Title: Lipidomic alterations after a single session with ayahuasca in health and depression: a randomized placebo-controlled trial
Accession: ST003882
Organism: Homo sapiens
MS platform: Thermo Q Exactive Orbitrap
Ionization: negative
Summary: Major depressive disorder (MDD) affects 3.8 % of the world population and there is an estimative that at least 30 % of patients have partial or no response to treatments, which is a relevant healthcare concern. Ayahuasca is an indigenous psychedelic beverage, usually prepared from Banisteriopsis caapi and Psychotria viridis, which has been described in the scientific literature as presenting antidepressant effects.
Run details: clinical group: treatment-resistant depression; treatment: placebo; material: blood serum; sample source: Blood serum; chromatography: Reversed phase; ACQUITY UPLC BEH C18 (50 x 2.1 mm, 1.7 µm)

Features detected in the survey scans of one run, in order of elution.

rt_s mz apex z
53 393.1713 8.6e4 -
53 174.9467 8.1e4 -
53 334.9382 7.2e4 -
53 231.9433 6.9e4 -
54 278.0005 2.7e5 -
54 255.9601 2.2e5 1
54 496.8898 2.0e5 -
54 307.9929 1.8e5 -
54 572.8046 1.3e5 1
54 410.1620 1.2e5 -
54 151.0260 1.0e5 -
54 172.9658 9.8e4 -
54 127.0764 8.5e4 -
54 300.2624 8.4e4 -
54 537.3465 7.5e4 -
54 392.8507 7.2e4 -
54 398.9273 7.1e4 -
54 103.0401 7.0e4 -
54 294.9426 6.8e4 -
54 479.2862 6.5e4 -
55 315.9269 4.4e5 -
55 392.9056 4.1e5 1
55 474.8536 2.9e5 1
55 312.8988 2.4e5 -
55 332.8838 1.9e5 -
55 316.9243 1.7e5 -
55 254.9066 1.6e5 -
55 407.1870 1.4e5 -
55 352.9487 1.4e5 -
55 334.9928 1.1e5 -
55 474.9078 1.1e5 -
55 470.8279 1.1e5 -
55 512.8381 1.1e5 -
55 274.8794 1.1e5 -
55 172.9499 1.0e5 -
55 276.9682 9.0e4 -
55 494.8275 8.9e4 -
55 293.9452 8.8e4 -
55 275.9711 8.5e4 -
55 285.2072 8.4e4 -
55 452.8722 8.3e4 -
55 456.8430 8.2e4 -
55 376.9436 7.0e4 -
55 116.9345 6.8e4 -
55 358.8912 6.7e4 -
55 396.8761 1.4e5 -
55 534.8203 1.3e5 -
55 356.9758 1.2e5 -
55 382.9151 1.0e5 -
55 543.2845 7.2e4 -
55 131.0614 6.4e4 -
56 240.9453 1.1e5 -
57 113.0244 3.2e5 -
57 143.0348 3.0e5 -
57 119.0350 2.7e5 -
57 125.9001 1.2e5 -
57 440.9488 1.1e5 -
57 243.0619 9.6e4 -
57 263.0180 8.9e4 -
57 340.1245 8.5e4 -
57 225.0617 7.8e4 -
57 150.9887 6.6e4 -
57 400.1457 6.6e4 -
57 161.0455 4.2e5 -
57 239.0771 2.8e5 -
57 223.0823 2.4e5 -
57 141.0609 2.4e5 -
57 291.0075 1.9e5 -
57 101.0244 1.9e5 -
57 199.0379 1.6e5 -
57 300.0096 1.0e5 -
57 149.0454 9.6e4 -
57 239.0958 9.3e4 -
58 174.0018 3.5e5 -
58 124.0073 2.6e5 -
58 171.0274 2.2e5 -
58 469.0287 1.7e5 -
58 373.0103 1.4e5 -
58 141.0259 1.2e5 -
58 500.9157 1.1e5 -
58 175.9541 7.9e4 -
58 163.0612 7.6e4 -
59 419.9132 7.3e4 -
59 202.0263 7.3e4 -
59 245.1030 6.5e4 -
60 141.0624 2.2e5 -
60 345.0153 1.0e5 -
60 463.0122 9.5e4 -
60 467.1920 8.6e4 -
60 616.8230 7.0e4 -
60 140.9732 2.3e5 -
60 146.9597 1.4e5 -
60 146.9828 9.5e4 -
60 213.0557 8.5e4 -
60 141.0290 7.1e4 -
60 203.0230 7.0e4 -
61 421.1866 2.3e5 -
61 217.0482 1.2e5 -
61 181.0716 8.7e4 -
61 283.0285 8.1e4 -
61 169.1234 7.3e4 -
62 375.1809 1.5e5 -
62 125.0431 1.2e5 -
62 331.1760 8.1e4 -
62 387.2023 8.1e4 -
62 337.2361 7.4e4 -
62 371.1700 7.3e4 -
62 183.0046 7.0e4 -
62 136.0166 6.8e4 -
63 297.1343 3.5e5 -
63 180.0665 3.4e5 -
63 277.1080 1.5e5 -
63 357.1555 1.2e5 -
63 182.9885 7.4e4 -
63 467.3122 1.6e5 -
63 333.1109 1.3e5 -
63 416.8838 6.9e4 -
63 122.0247 6.6e4 -
64 480.1870 1.1e5 -
64 514.3241 1.0e5 -
64 112.0516 9.0e4 -
64 463.1971 7.0e4 -
64 357.1918 6.4e4 -
65 453.1682 1.7e5 -
65 113.0608 9.6e4 -
65 246.9940 1.2e5 -
65 654.8079 9.9e4 -
66 203.0825 2.5e5 -
66 158.0610 8.9e4 -
66 452.0720 8.6e4 -
66 237.9500 8.4e4 -
67 793.3807 2.9e5 1
67 796.3545 1.1e5 1
67 769.3357 1.1e5 -
68 165.0407 8.7e4 -
68 149.0607 8.1e4 -
68 147.0129 7.2e4 -
68 415.2335 6.4e4 -
68 144.0276 2.4e5 -
68 339.2901 8.4e4 -
68 246.0748 7.8e4 -
69 164.0716 3.2e5 -
69 212.0904 1.4e5 -
69 146.9597 1.3e5 -
69 329.1604 7.3e4 -
69 412.8736 7.2e4 -
69 398.9273 6.5e4 -
70 116.0717 2.4e5 -
70 470.2788 6.4e4 -
71 125.9000 1.2e5 -
71 198.0746 1.0e5 -
71 170.0433 8.8e4 -
71 146.9183 7.7e4 -
71 114.0560 2.5e5 -
71 199.0527 7.7e4 -
71 448.8459 7.2e4 -
71 410.1620 6.6e4 -
72 219.1058 2.7e5 -
72 835.3906 9.6e4 -
73 274.8793 7.1e4 -
74 145.0618 4.4e5 -
74 445.1865 1.1e5 -
74 172.9651 8.0e4 -
74 719.3435 3.1e5 1
74 147.9701 7.0e4 -
74 203.0202 6.9e4 -
75 722.3185 1.4e5 1
75 227.0649 1.0e5 -
75 172.9500 8.2e4 -
75 357.9744 7.3e4 -
75 168.0233 7.1e4 -
75 695.2984 6.8e4 -
75 231.9433 6.5e4 -
75 122.0247 6.4e4 -
76 230.0392 1.9e5 -
76 436.8578 7.5e4 -
76 176.9836 7.0e4 -
76 276.9683 6.9e4 -
76 442.2652 6.9e4 -
76 145.0869 8.3e4 -
76 215.1651 6.4e4 -
77 141.0119 3.6e5 -
77 128.0353 7.5e4 -
77 301.1654 6.8e4 -
78 758.0466 1.3e5 -
78 189.0129 7.1e4 -
79 519.2796 7.2e4 -
79 146.9718 1.4e5 -
79 172.9652 9.0e4 -
79 203.0286 6.6e4 -
82 761.3534 9.4e4 -
82 141.0113 3.7e5 -
82 238.9939 1.9e5 -
82 352.9379 1.7e5 -
82 357.1917 8.0e4 -
82 225.1130 7.6e4 -
82 434.9410 6.8e4 -
83 144.0277 2.2e5 -
83 125.8998 9.7e4 -
84 320.9968 3.0e5 -
84 412.9047 2.0e5 -
84 270.9350 1.8e5 -
84 408.8789 1.0e5 -
84 494.9076 7.0e4 -
85 402.9997 1.4e5 -
85 142.9750 1.3e5 -
85 162.9398 1.2e5 -
85 147.0134 7.3e4 -
85 158.9888 3.0e5 -
85 430.8606 1.4e5 -
85 172.9500 8.4e4 -
86 330.9016 2.0e5 -
86 533.2757 1.3e5 -
86 374.9196 8.9e4 -
87 352.8834 7.5e4 -
87 235.9208 6.5e4 -
88 434.8860 8.5e4 -
88 270.8985 7.5e4 -
88 493.3386 7.0e4 -
88 343.1760 6.4e4 -
89 146.9597 1.4e5 -
89 157.0505 8.2e4 -
89 146.9184 7.5e4 -
89 197.1182 6.4e4 -
90 141.0114 3.6e5 -
90 173.0454 8.0e4 -
90 270.9262 7.7e4 -
91 410.1619 6.5e4 -
92 445.1992 4.0e5 -
92 421.1551 3.7e5 1
93 431.2283 7.3e4 -
93 225.1859 1.3e5 -
94 293.1245 2.4e5 -
94 146.9719 1.3e5 -
94 229.1079 6.8e4 -
96 141.0114 3.4e5 -
96 433.9550 1.2e5 -
96 227.0924 6.6e4 -
96 249.1495 7.1e4 -
96 396.1460 7.1e4 -
97 336.8936 7.7e4 -
98 125.9001 1.1e5 -
98 211.9312 7.2e4 -
99 141.0630 1.3e5 -
99 125.9001 8.7e4 -
99 451.8749 7.3e4 -
99 274.8791 6.4e4 -
99 236.9529 8.4e4 -
100 172.9500 9.1e4 -
100 172.9646 8.8e4 -
100 436.8580 7.9e4 -
100 145.0869 6.9e4 -
101 403.1969 7.9e4 -
102 130.9921 1.2e5 -
102 294.9424 7.3e4 -
102 387.2024 7.0e4 -
102 290.8834 6.9e4 -
102 352.8568 6.4e4 -
103 131.0613 7.5e4 -
103 452.8723 6.4e4 -
104 357.9744 7.5e4 -
104 131.0350 6.5e4 -
104 123.0564 6.4e4 -
105 334.8963 1.6e5 -
106 364.8889 3.5e5 1
106 442.8664 8.8e4 -
106 406.9358 8.1e4 -
106 175.9541 8.1e4 -
106 561.3070 7.9e4 -
106 442.2650 7.3e4 -
107 373.8973 1.7e5 -
107 256.9193 1.3e5 -
107 456.8427 9.0e4 -
107 470.8278 7.3e4 -
107 376.9436 6.7e4 -
108 311.9015 3.0e5 -
108 469.8851 1.5e5 -
108 289.9085 1.1e5 -
108 172.9499 8.0e4 -
108 348.8754 1.4e5 -
108 364.9283 6.9e4 -
109 346.8784 2.3e5 -
109 295.9202 1.5e5 -
109 512.8382 1.0e5 -
109 547.8624 7.6e4 -
109 117.0193 7.4e4 -
110 294.8882 1.9e5 -
110 172.9656 1.0e5 -
110 392.8509 7.8e4 -
110 448.8460 6.8e4 -
110 251.1481 6.7e4 -
111 546.2591 1.6e5 1
111 146.9593 1.4e5 -
111 172.9500 8.5e4 -
112 148.9700 2.8e5 -
112 147.0132 7.9e4 -
112 416.8840 6.9e4 -
113 434.9414 7.9e4 -
113 374.9197 7.2e4 -
114 200.9451 3.7e5 -
114 197.9631 3.2e5 -
114 556.8566 1.9e5 1
114 280.9788 1.2e5 -
114 474.9078 1.2e5 -
114 327.0003 1.0e5 -
114 493.3385 7.8e4 -
114 337.2360 7.4e4 -
114 101.9809 7.3e4 -
114 389.1815 6.4e4 -
114 320.9968 3.9e5 1
114 402.9999 3.9e5 -
114 478.9337 3.9e5 1
114 500.9158 3.8e5 1
114 345.0153 3.4e5 -
114 496.8899 2.8e5 -
114 263.0125 2.8e5 -
114 181.0093 2.7e5 -
114 455.0134 2.6e5 -
114 522.9517 2.6e5 -
114 144.0277 2.5e5 -
114 463.0123 2.5e5 -
114 282.9481 2.3e5 -
114 127.9965 2.1e5 -
114 256.9579 2.1e5 -
114 633.0352 1.9e5 -
114 582.9183 1.8e5 -
114 194.9397 1.8e5 -
114 485.0025 1.7e5 -
114 500.9702 1.6e5 -
114 427.0181 1.6e5 -
114 364.9509 1.5e5 -
114 314.9818 1.4e5 -
114 545.0149 1.4e5 -
114 604.9551 1.3e5 -
114 578.8929 1.2e5 -
114 417.3220 1.1e5 -
114 244.0437 1.0e5 -
114 198.9755 9.8e4 -
114 567.0056 9.7e4 -
114 582.9728 9.4e4 -
114 125.8998 9.3e4 -
114 194.9885 8.4e4 -
114 183.0046 7.9e4 -
114 327.1806 7.9e4 -
114 169.1233 7.3e4 -
114 518.8719 6.4e4 -
115 362.9815 1.6e5 -
115 300.0093 1.1e5 -
115 578.8379 9.7e4 -
115 560.9366 7.4e4 -
115 445.2441 6.4e4 -
116 174.0018 1.4e5 -
116 168.0026 9.9e4 -
116 616.8228 8.3e4 -
116 176.9835 7.2e4 -
116 140.9710 3.5e5 -
116 147.9629 1.9e5 -
116 431.2283 7.4e4 -
116 338.9603 7.3e4 -
116 197.1182 7.3e4 -
116 155.0321 6.6e4 -
117 231.9433 7.4e4 -
118 230.0280 2.0e5 -
118 111.0200 6.7e4 -
118 407.1868 6.7e4 -
119 112.0015 1.1e5 -
119 345.1552 7.5e4 -
122 225.1129 7.2e4 -
122 285.1344 6.4e4 -
122 172.9498 9.5e4 -
124 274.9717 4.1e5 -
124 277.2171 2.5e5 1
124 247.1701 7.7e4 -
125 140.9732 1.4e5 -
125 343.1758 6.7e4 -
125 146.9181 6.6e4 -
126 131.0614 7.2e4 -
126 516.8092 6.5e4 -
127 146.9716 1.4e5 -
128 470.2791 8.9e4 -
128 323.1891 7.6e4 -
128 392.8507 6.5e4 -
128 172.9654 9.4e4 -
129 329.1605 8.5e4 -
130 628.7459 8.6e4 -
130 116.0798 7.8e4 -
131 136.9358 7.8e4 -
131 334.9927 9.5e4 -
131 172.9499 8.6e4 -
131 410.1617 7.4e4 -
132 327.2329 2.0e5 -
132 436.8578 8.3e4 -
133 183.0046 8.1e4 -
134 147.0135 6.6e4 -
135 113.0244 6.3e4 -
136 146.9717 1.3e5 -
136 452.8723 8.4e4 -
136 163.0400 8.2e4 -
136 360.8789 6.7e4 -
136 330.9016 1.1e5 -
